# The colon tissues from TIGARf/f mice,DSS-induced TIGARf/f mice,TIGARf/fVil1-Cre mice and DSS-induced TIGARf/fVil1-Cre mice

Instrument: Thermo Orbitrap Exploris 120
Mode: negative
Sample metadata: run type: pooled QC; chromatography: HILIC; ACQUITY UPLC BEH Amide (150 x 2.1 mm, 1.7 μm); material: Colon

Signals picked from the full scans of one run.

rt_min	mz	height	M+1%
5.42	257.0434	5.2e5	10
5.42	103.0401	4.3e5	-
5.42	284.0624	4.3e5	10
5.42	113.0244	3.7e5	-
5.42	203.0562	1.6e5	-
5.42	125.0432	1.5e5	-
5.43	116.9285	2.2e5	-
5.43	335.0596	1.1e5	-
5.44	183.0275	4.2e5	7
5.44	186.0020	3.3e5	-
5.45	266.1147	1.3e5	-
5.46	531.3511	3.5e5	25
5.46	111.0200	2.3e5	-
5.46	231.9455	1.1e5	-
5.47	87.0200	3.2e5	-
5.47	160.0615	1.8e5	-
5.47	82.0294	1.1e5	-
5.48	154.0371	2.0e5	-
5.48	214.0080	1.7e5	-
5.48	86.0247	1.5e5	-
5.49	120.0316	9.8e5	-
5.49	144.0302	3.5e5	-
5.49	126.0197	3.5e5	-
5.49	229.0078	2.0e5	-
5.49	82.0298	2.0e5	-
5.49	129.0306	1.9e5	-
5.50	172.9579	1.9e5	-
5.50	223.0724	9.8e4	-
5.51	167.8776	2.3e5	-
5.51	299.0734	1.1e5	-
5.52	181.0479	1.1e6	-
5.52	138.0422	5.5e5	-
5.52	251.0707	3.6e5	-
5.52	139.0262	1.9e5	-
5.53	169.8777	1.9e5	-
5.54	316.0617	6.2e5	-
5.54	392.0805	4.0e5	-
5.54	162.9399	3.5e5	-
5.54	154.9474	1.9e5	-
5.55	498.3547	1.9e5	-
5.55	204.0778	1.9e5	-
5.55	402.9996	1.5e5	-
5.55	130.0510	1.1e5	-
5.56	221.0307	1.2e6	-
5.56	320.9970	7.1e5	-
5.56	119.0170	6.3e5	-
5.56	223.0200	4.8e5	-
5.56	244.0827	4.5e5	-
5.56	154.0510	4.2e5	-
5.56	263.0972	3.7e5	-
5.56	126.0561	2.4e5	-
5.56	249.1496	1.8e5	-
5.56	203.0937	1.5e5	-
5.56	179.0561	1.4e5	-
5.56	119.0349	1.3e5	-
5.56	197.0932	1.3e5	-
5.56	125.0244	1.1e5	-
5.56	148.0438	1.1e5	-
5.56	298.1295	9.9e4	-
5.58	314.9800	4.0e5	-
5.58	624.8291	1.1e5	-
5.58	146.9262	1.1e5	-
5.59	84.9907	4.7e5	-
5.59	453.8965	3.2e5	-
5.59	533.9280	2.9e5	-
5.59	132.9464	2.6e5	-
5.59	426.8774	2.3e5	-
5.59	590.8322	1.5e5	-
5.59	330.8982	1.5e5	-
5.59	109.0156	1.3e5	-
5.59	634.8985	1.1e5	-
5.60	454.9175	1.1e6	9
5.60	552.8960	9.2e5	12
5.60	748.8500	9.0e5	16
5.60	436.9060	8.5e5	-
5.60	1038.7828	8.1e5	37
5.60	356.9396	7.7e5	-
5.60	846.8272	7.0e5	17
5.60	71.8756	6.9e5	-
5.60	632.8605	5.9e5	-
5.60	686.8107	5.3e5	14
5.60	96.0203	5.1e5	-
5.60	944.8037	4.8e5	-
5.60	784.7878	4.5e5	25
5.60	882.7647	4.4e5	21
5.60	355.9186	3.9e5	-
5.60	240.9522	3.8e5	-
5.60	534.8831	3.8e5	-
5.60	924.8338	3.7e5	18
5.60	135.0425	3.7e5	-
5.60	730.8368	3.6e5	-
5.60	139.9756	3.6e5	-
5.60	82.7621	3.5e5	-
5.60	412.9567	3.4e5	-
5.60	980.7397	3.2e5	-
5.60	145.0268	2.8e5	-
5.60	438.9038	2.8e5	-
5.60	72.0976	2.8e5	-
5.60	80.0016	2.8e5	-
5.60	160.0377	2.8e5	-
